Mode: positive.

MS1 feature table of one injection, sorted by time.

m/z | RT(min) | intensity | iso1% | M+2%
335.256 | 15.92 | 5.2e1 | - | -
836.592 | 15.92 | 5.2e1 | - | -
586.449 | 15.92 | 5.0e1 | - | -
804.472 | 15.92 | 4.7e1 | - | -
755.517 | 15.93 | 1.3e2 | - | -
747.456 | 15.93 | 1.2e2 | - | -
707.430 | 15.93 | 1.1e2 | - | -
756.532 | 15.93 | 9.4e1 | - | -
653.266 | 15.93 | 8.6e1 | - | -
636.262 | 15.93 | 7.5e1 | - | -
583.430 | 15.93 | 6.3e1 | - | -
602.431 | 15.93 | 4.2e1 | - | -
669.269 | 15.94 | 1.2e2 | - | -
671.270 | 15.94 | 8.1e1 | - | -
567.409 | 15.94 | 6.3e1 | - | -
803.455 | 15.94 | 5.5e1 | - | -
821.483 | 15.94 | 5.3e1 | - | -
647.400 | 15.94 | 3.7e1 | - | -
808.564 | 15.94 | 1.7e2 | 50 | -
585.444 | 15.94 | 8.9e1 | - | -
311.254 | 15.94 | 7.7e1 | - | -
631.398 | 15.94 | 7.5e1 | - | -
531.384 | 15.94 | 6.2e1 | - | -
352.321 | 15.94 | 5.5e1 | - | -
737.480 | 15.94 | 5.2e1 | - | -
689.427 | 15.94 | 5.0e1 | - | -
229.144 | 15.94 | 4.7e1 | - | -
865.486 | 15.94 | 4.5e1 | - | -
871.500 | 15.94 | 4.2e1 | - | -
188.961 | 15.94 | 3.7e1 | - | -
599.415 | 15.95 | 1.8e2 | - | -
601.428 | 15.95 | 1.5e2 | - | -
383.258 | 15.95 | 1.3e2 | 30 | -
573.490 | 15.95 | 1.2e2 | - | -
649.416 | 15.95 | 1.1e2 | 61 | -
435.290 | 15.95 | 1.1e2 | - | -
316.205 | 15.95 | 8.2e1 | - | -
315.195 | 15.95 | 6.5e1 | - | -
648.417 | 15.95 | 5.1e1 | - | -
726.499 | 15.95 | 4.9e1 | - | -
654.271 | 15.95 | 4.8e1 | - | -
102.078 | 15.95 | 4.7e1 | - | -
221.153 | 15.95 | 3.7e1 | - | -
633.419 | 15.96 | 1.6e2 | 46 | 21
615.413 | 15.96 | 1.3e2 | 55 | -
381.244 | 15.96 | 6.0e1 | - | -
467.283 | 15.96 | 6.0e1 | - | -
667.434 | 15.96 | 5.2e1 | - | -
1088.641 | 15.96 | 4.7e1 | - | -
317.211 | 15.97 | 1.5e2 | - | -
655.282 | 15.97 | 9.8e1 | 56 | -
451.283 | 15.97 | 9.5e1 | - | -
667.279 | 15.97 | 6.1e1 | - | -
661.424 | 15.97 | 6.1e1 | 52 | -
661.249 | 15.97 | 5.7e1 | - | -
681.405 | 15.97 | 5.2e1 | - | -
614.481 | 15.97 | 4.2e1 | - | -
953.569 | 15.98 | 1.4e2 | 59 | -
677.380 | 15.98 | 1.3e2 | - | -
665.406 | 15.98 | 7.7e1 | - | -
405.237 | 15.98 | 7.5e1 | - | -
1093.604 | 15.98 | 5.5e1 | 52 | -
672.437 | 15.98 | 4.7e1 | - | -
291.197 | 15.98 | 4.0e1 | - | -
547.438 | 15.98 | 3.8e1 | - | -
313.272 | 15.99 | 7.3e1 | - | -
660.433 | 15.99 | 7.1e1 | - | -
574.492 | 15.99 | 4.8e1 | 31 | -
289.180 | 15.99 | 4.6e1 | - | -
486.260 | 15.99 | 3.7e1 | - | -
725.490 | 16.00 | 3.9e1 | - | -
648.428 | 16.00 | 3.9e1 | - | -
337.277 | 16.00 | 6.9e1 | - | -
335.259 | 16.00 | 6.4e1 | - | -
911.541 | 16.01 | 6.7e1 | - | -
866.527 | 16.01 | 4.8e1 | - | -
955.578 | 16.01 | 4.4e1 | - | -
626.441 | 16.01 | 3.8e1 | - | -
177.055 | 16.02 | 4.7e1 | - | -
955.566 | 16.02 | 4.4e1 | - | -
507.405 | 16.02 | 4.4e1 | - | -
529.401 | 16.02 | 4.0e1 | - | -
426.395 | 16.03 | 9.0e1 | - | -
593.274 | 16.03 | 5.8e1 | - | -
309.278 | 16.03 | 4.7e1 | - | -
906.578 | 16.03 | 4.2e1 | - | -
728.504 | 16.03 | 3.7e1 | - | -
827.486 | 16.04 | 9.7e1 | - | -
789.519 | 16.04 | 6.1e1 | - | -
593.283 | 16.04 | 5.9e1 | - | -
726.509 | 16.04 | 5.0e1 | - | -
703.409 | 16.04 | 4.3e1 | - | -
806.543 | 16.05 | 8.2e1 | 75 | -
445.235 | 16.06 | 6.7e1 | - | -
746.432 | 16.06 | 3.9e1 | - | -
102.129 | 16.06 | 9.6e1 | 12 | -
731.470 | 16.07 | 5.4e1 | - | -
606.391 | 16.07 | 4.1e1 | - | -
108.907 | 16.08 | 8.2e1 | - | -
383.367 | 16.09 | 1.0e2 | - | -
311.259 | 16.10 | 7.7e1 | - | -
391.287 | 16.10 | 5.4e1 | - | -
597.481 | 16.10 | 5.2e1 | - | -
603.910 | 16.10 | 4.1e1 | 75 | -
581.901 | 16.11 | 5.5e1 | 86 | -
435.287 | 16.11 | 5.3e1 | - | -
618.420 | 16.11 | 4.8e1 | - | -
608.296 | 16.11 | 3.8e1 | - | -
710.377 | 16.12 | 1.1e2 | - | -
724.495 | 16.12 | 6.8e1 | - | -
726.515 | 16.12 | 5.0e1 | - | -
579.417 | 16.12 | 4.6e1 | 49 | -
144.984 | 16.12 | 5.2e1 | - | -
562.366 | 16.12 | 4.2e1 | - | -
707.466 | 16.13 | 6.6e1 | 43 | -
559.892 | 16.13 | 5.0e1 | - | -
229.141 | 16.13 | 4.8e1 | - | -
616.415 | 16.13 | 3.6e1 | - | -
409.384 | 16.14 | 1.5e2 | - | -
336.326 | 16.14 | 1.3e2 | - | -
106.908 | 16.15 | 9.1e1 | - | -
560.386 | 16.15 | 4.7e1 | - | -
351.260 | 16.15 | 4.3e1 | - | -
653.295 | 16.16 | 1.1e2 | - | -
557.408 | 16.16 | 5.9e1 | 29 | -
435.298 | 16.16 | 5.3e1 | - | -
618.429 | 16.16 | 5.0e1 | - | -
725.490 | 16.16 | 4.1e1 | - | -
315.193 | 16.16 | 3.8e1 | - | -
781.556 | 16.17 | 7.3e1 | 68 | -
537.873 | 16.17 | 5.7e1 | - | -
425.375 | 16.17 | 5.4e1 | - | -
431.256 | 16.17 | 5.4e1 | - | -
316.202 | 16.17 | 5.2e1 | - | -
311.317 | 16.17 | 4.7e1 | - | -
381.244 | 16.17 | 4.2e1 | - | -
190.959 | 16.17 | 3.8e1 | - | -
599.423 | 16.18 | 8.5e1 | - | -
600.424 | 16.18 | 7.6e1 | - | -
583.421 | 16.18 | 6.4e1 | - | -
102.076 | 16.18 | 6.1e1 | - | -
585.428 | 16.18 | 6.0e1 | - | -
410.385 | 16.18 | 5.6e1 | - | -
451.286 | 16.18 | 5.1e1 | - | -
549.299 | 16.18 | 4.9e1 | - | -
407.364 | 16.18 | 4.3e1 | - | -
570.513 | 16.18 | 1.9e2 | - | -
781.570 | 16.18 | 7.5e1 | - | -
551.292 | 16.18 | 5.0e1 | - | -
489.353 | 16.18 | 4.0e1 | - | -
142.100 | 16.18 | 3.8e1 | - | -
149.022 | 16.19 | 4.9e1 | - | -
674.445 | 16.20 | 4.2e1 | - | -
538.376 | 16.20 | 4.1e1 | - | -
780.560 | 16.21 | 1.3e2 | - | -
694.382 | 16.21 | 8.3e1 | - | -
712.477 | 16.21 | 4.8e1 | - | -
399.313 | 16.21 | 4.1e1 | - | -
415.317 | 16.22 | 4.2e1 | - | -
433.332 | 16.23 | 1.3e2 | - | -
738.555 | 16.23 | 1.2e2 | 56 | -
413.376 | 16.23 | 6.4e1 | - | -
1008.756 | 16.23 | 3.8e1 | 74 | -
614.394 | 16.23 | 3.6e1 | - | -
554.517 | 16.24 | 1.6e2 | 47 | -
515.862 | 16.24 | 7.0e1 | - | -
969.681 | 16.24 | 6.3e1 | 58 | -
964.734 | 16.24 | 5.8e1 | 67 | -
1013.707 | 16.24 | 5.4e1 | - | -
493.846 | 16.24 | 5.4e1 | - | -
964.721 | 16.24 | 6.2e1 | - | -
920.691 | 16.26 | 4.9e1 | - | -
659.287 | 16.27 | 1.1e2 | - | -
707.294 | 16.27 | 7.6e1 | - | -
257.132 | 16.27 | 7.3e1 | - | -
661.275 | 16.27 | 5.4e1 | - | -
739.290 | 16.27 | 4.3e1 | - | -
1262.579 | 16.28 | 1.1e2 | - | -
721.286 | 16.28 | 8.8e1 | - | -
389.135 | 16.28 | 7.5e1 | - | -
283.146 | 16.28 | 5.7e1 | - | -
506.195 | 16.28 | 3.8e1 | - | -
941.625 | 16.28 | 3.8e1 | - | -
1321.498 | 16.28 | 3.7e1 | 91 | -
699.300 | 16.29 | 1.2e2 | - | -
1259.585 | 16.29 | 1.2e2 | 52 | -
643.292 | 16.29 | 1.0e2 | - | -
1279.577 | 16.29 | 9.0e1 | - | -
612.962 | 16.29 | 8.2e1 | - | -
1277.582 | 16.29 | 3.8e1 | - | -
1212.580 | 16.30 | 1.8e2 | - | -
1245.579 | 16.30 | 1.5e2 | 80 | 56
595.262 | 16.30 | 1.1e2 | - | -
717.283 | 16.30 | 1.1e2 | - | -
1231.585 | 16.30 | 7.2e1 | - | -
614.452 | 16.30 | 5.8e1 | 56 | -
745.281 | 16.30 | 5.3e1 | - | -
1319.530 | 16.30 | 4.8e1 | - | -
1278.565 | 16.30 | 3.7e1 | - | -
611.376 | 16.30 | 1.4e2 | - | -
681.308 | 16.30 | 1.4e2 | - | -
1261.576 | 16.30 | 1.3e2 | - | -
663.309 | 16.30 | 1.2e2 | - | -
728.299 | 16.30 | 1.2e2 | - | -
688.286 | 16.30 | 1.0e2 | - | -
693.292 | 16.30 | 9.3e1 | - | -
626.298 | 16.30 | 7.7e1 | - | -
1251.545 | 16.30 | 6.8e1 | 78 | -
692.299 | 16.30 | 6.8e1 | - | -
740.295 | 16.30 | 6.7e1 | - | -
660.286 | 16.30 | 5.2e1 | - | -
722.292 | 16.30 | 5.0e1 | - | -
1319.498 | 16.30 | 4.9e1 | 100 | -
1243.569 | 16.30 | 4.6e1 | 111 | -
760.276 | 16.30 | 3.7e1 | - | -
610.887 | 16.31 | 1.6e2 | - | -
710.300 | 16.31 | 1.5e2 | - | -
714.309 | 16.31 | 1.4e2 | 44 | -
741.288 | 16.31 | 1.1e2 | 71 | 30
729.296 | 16.31 | 9.1e1 | - | -
1280.585 | 16.31 | 8.4e1 | 52 | -
724.308 | 16.31 | 6.2e1 | - | -
1237.566 | 16.31 | 5.7e1 | - | -
733.286 | 16.31 | 5.6e1 | - | -
708.301 | 16.31 | 5.0e1 | - | -
1248.587 | 16.31 | 4.7e1 | - | -
735.288 | 16.31 | 4.3e1 | - | -
613.261 | 16.32 | 1.8e2 | - | -
666.328 | 16.32 | 1.8e2 | - | -
612.555 | 16.32 | 1.7e2 | - | -
662.302 | 16.32 | 1.5e2 | - | -
682.321 | 16.32 | 1.4e2 | - | -
684.287 | 16.32 | 1.3e2 | - | -
716.324 | 16.32 | 9.8e1 | - | -
1263.587 | 16.32 | 8.8e1 | - | -
613.464 | 16.32 | 8.6e1 | 74 | -
726.301 | 16.32 | 7.5e1 | - | -
881.619 | 16.32 | 7.3e1 | 44 | -
596.261 | 16.32 | 6.6e1 | - | -
730.312 | 16.32 | 6.2e1 | - | -
723.291 | 16.32 | 6.1e1 | - | -
1277.567 | 16.32 | 4.2e1 | - | -
1264.574 | 16.32 | 4.1e1 | - | -
698.328 | 16.33 | 1.4e2 | - | -
711.288 | 16.33 | 1.1e2 | - | -
659.298 | 16.33 | 9.7e1 | - | -
1228.566 | 16.33 | 9.6e1 | - | -
650.307 | 16.33 | 8.8e1 | - | -
751.173 | 16.33 | 6.2e1 | - | -
718.296 | 16.33 | 6.1e1 | - | -
727.280 | 16.33 | 5.2e1 | - | -
746.294 | 16.33 | 4.9e1 | - | -
897.599 | 16.33 | 4.6e1 | 58 | -
608.540 | 16.34 | 1.9e2 | - | -
1229.582 | 16.34 | 1.9e2 | 69 | -
685.292 | 16.34 | 1.8e2 | 49 | 102
700.298 | 16.34 | 7.7e1 | - | -
627.289 | 16.34 | 5.9e1 | - | -
735.301 | 16.34 | 4.5e1 | - | -
838.606 | 16.34 | 3.7e1 | - | -
670.278 | 16.35 | 7.6e1 | - | -
257.129 | 16.35 | 7.0e1 | 23 | -
273.130 | 16.35 | 5.4e1 | - | -
320.142 | 16.35 | 4.9e1 | - | -
1211.573 | 16.35 | 4.3e1 | - | -
737.296 | 16.35 | 3.8e1 | - | -
717.284 | 16.36 | 9.6e1 | - | -
876.668 | 16.36 | 8.9e1 | 70 | -
837.598 | 16.36 | 8.6e1 | - | -
853.574 | 16.36 | 4.4e1 | - | -
144.986 | 16.37 | 3.8e1 | - | -
832.644 | 16.38 | 1.7e2 | 46 | -
947.520 | 16.38 | 1.5e2 | 52 | -
567.447 | 16.38 | 8.2e1 | - | -
367.336 | 16.38 | 7.9e1 | - | -
335.261 | 16.38 | 7.8e1 | - | -
307.232 | 16.38 | 6.2e1 | - | -
699.274 | 16.38 | 6.1e1 | - | -
650.283 | 16.38 | 5.5e1 | - | -
900.541 | 16.39 | 8.0e1 | 54 | -
780.561 | 16.39 | 8.0e1 | - | -
820.479 | 16.39 | 5.8e1 | 35 | -
461.328 | 16.39 | 5.6e1 | - | -
604.275 | 16.39 | 4.4e1 | - | -
793.574 | 16.40 | 8.9e1 | 54 | -
905.493 | 16.40 | 5.8e1 | - | -
501.360 | 16.40 | 5.7e1 | 39 | -
865.470 | 16.40 | 4.7e1 | - | -
809.543 | 16.40 | 4.3e1 | - | -
717.578 | 16.41 | 8.5e1 | - | -
554.519 | 16.41 | 8.4e1 | - | -
809.555 | 16.41 | 5.2e1 | - | -
860.505 | 16.41 | 5.0e1 | - | -
854.492 | 16.41 | 3.9e1 | - | -
794.567 | 16.41 | 4.9e1 | - | -
781.565 | 16.41 | 4.2e1 | - | -
749.545 | 16.42 | 8.8e1 | 46 | 25
716.574 | 16.43 | 1.6e2 | - | -
108.908 | 16.43 | 1.0e2 | - | -
765.511 | 16.43 | 6.0e1 | - | -
597.488 | 16.43 | 4.2e1 | - | -
675.308 | 16.43 | 3.8e1 | - | -
295.264 | 16.44 | 8.8e1 | - | -
707.474 | 16.44 | 4.1e1 | 45 | -
595.478 | 16.45 | 7.0e1 | 38 | -
721.494 | 16.45 | 4.5e1 | - | -
188.960 | 16.45 | 4.4e1 | - | -
190.962 | 16.45 | 3.9e1 | - | -
311.261 | 16.45 | 3.7e1 | - | -
263.238 | 16.46 | 4.9e1 | - | -
705.516 | 16.47 | 7.5e1 | 47 | -
809.567 | 16.47 | 3.9e1 | - | -
106.908 | 16.48 | 9.4e1 | - | -
672.287 | 16.49 | 4.2e1 | - | -
661.494 | 16.50 | 6.2e1 | - | -
724.500 | 16.50 | 5.3e1 | 44 | -
338.282 | 16.51 | 4.0e1 | - | -
613.504 | 16.53 | 1.2e2 | - | -
617.459 | 16.53 | 5.6e1 | - | -
614.497 | 16.53 | 5.2e1 | 39 | -
437.150 | 16.57 | 6.9e1 | - | -
144.984 | 16.57 | 5.3e1 | - | -
583.438 | 16.57 | 4.8e1 | - | -
653.299 | 16.58 | 1.1e2 | - | -
529.407 | 16.58 | 8.1e1 | 36 | -
654.292 | 16.58 | 5.2e1 | - | -
524.451 | 16.59 | 9.9e1 | - | -
485.386 | 16.59 | 6.4e1 | - | -
435.150 | 16.59 | 5.5e1 | - | -
480.431 | 16.60 | 6.9e1 | - | -
103.958 | 16.60 | 4.4e1 | - | -
429.375 | 16.60 | 4.0e1 | - | -
525.458 | 16.61 | 3.9e1 | - | -
377.220 | 16.65 | 1.3e2 | 32 | -
750.525 | 16.65 | 1.1e2 | 49 | -
261.147 | 16.65 | 4.9e1 | - | -
279.159 | 16.66 | 1.9e2 | - | -
167.035 | 16.66 | 1.1e2 | - | -
571.442 | 16.66 | 9.8e1 | 52 | -
621.270 | 16.67 | 7.0e1 | - | -
111.045 | 16.69 | 4.1e1 | - | -
129.057 | 16.70 | 5.5e1 | - | -
700.575 | 16.70 | 5.2e1 | - | -
259.190 | 16.71 | 6.7e1 | - | -
431.358 | 16.74 | 7.7e1 | 28 | -
102.076 | 16.81 | 7.7e1 | - | -
345.245 | 16.82 | 4.9e1 | - | -
401.348 | 16.85 | 3.8e1 | 24 | -
738.527 | 16.88 | 1.1e2 | - | -
559.439 | 16.88 | 7.4e1 | - | -
739.520 | 16.88 | 6.6e1 | - | -
610.196 | 16.91 | 8.8e1 | - | -
611.191 | 16.92 | 5.6e1 | - | -
720.426 | 16.93 | 8.8e1 | - | -
692.432 | 16.93 | 3.8e1 | - | -
740.487 | 16.93 | 3.7e1 | - | -
698.453 | 16.94 | 1.6e2 | - | -
760.459 | 16.94 | 7.9e1 | - | -
808.564 | 16.95 | 4.6e1 | - | -
461.332 | 16.95 | 1.1e2 | - | -
233.191 | 16.95 | 6.1e1 | - | -
605.374 | 16.95 | 5.6e1 | - | -
857.422 | 16.95 | 5.3e1 | - | -
515.370 | 16.95 | 4.8e1 | - | -
748.529 | 16.95 | 4.5e1 | - | -
685.430 | 16.95 | 4.3e1 | - | -
729.501 | 16.96 | 1.1e2 | 44 | -
847.582 | 16.97 | 1.0e2 | - | -
848.589 | 16.97 | 8.8e1 | - | -
831.580 | 16.97 | 8.7e1 | 50 | -
337.274 | 16.97 | 5.8e1 | - | -
475.339 | 16.97 | 5.1e1 | - | -
826.555 | 16.98 | 7.0e1 | 58 | -
1084.854 | 16.98 | 6.7e1 | 80 | 32
926.599 | 16.98 | 4.1e1 | - | -
623.375 | 16.98 | 3.8e1 | - | -
333.246 | 16.98 | 3.8e1 | - | -
856.415 | 16.99 | 1.7e2 | - | -
810.543 | 16.99 | 7.2e1 | - | -
233.194 | 16.99 | 4.6e1 | - | -
788.533 | 17.00 | 1.2e2 | 47 | -
747.514 | 17.00 | 8.1e1 | - | -
595.459 | 17.00 | 3.7e1 | - | -
501.362 | 17.00 | 1.3e2 | 40 | -
767.544 | 17.00 | 8.9e1 | - | -
771.505 | 17.00 | 6.4e1 | - | -
321.321 | 17.00 | 6.0e1 | - | -
779.560 | 17.00 | 4.9e1 | - | -
541.394 | 17.01 | 1.6e2 | 36 | 17
340.354 | 17.01 | 1.3e2 | - | -
698.457 | 17.02 | 1.6e2 | 46 | -
800.490 | 17.02 | 4.8e1 | 57 | -
645.417 | 17.02 | 4.5e1 | - | -
658.423 | 17.03 | 1.2e2 | 39 | -
610.193 | 17.03 | 9.8e1 | - | -
720.425 | 17.03 | 9.1e1 | - | -
952.617 | 17.03 | 8.1e1 | 62 | -
743.442 | 17.03 | 6.7e1 | 47 | -
703.428 | 17.03 | 6.3e1 | - | -
772.490 | 17.03 | 5.3e1 | - | -
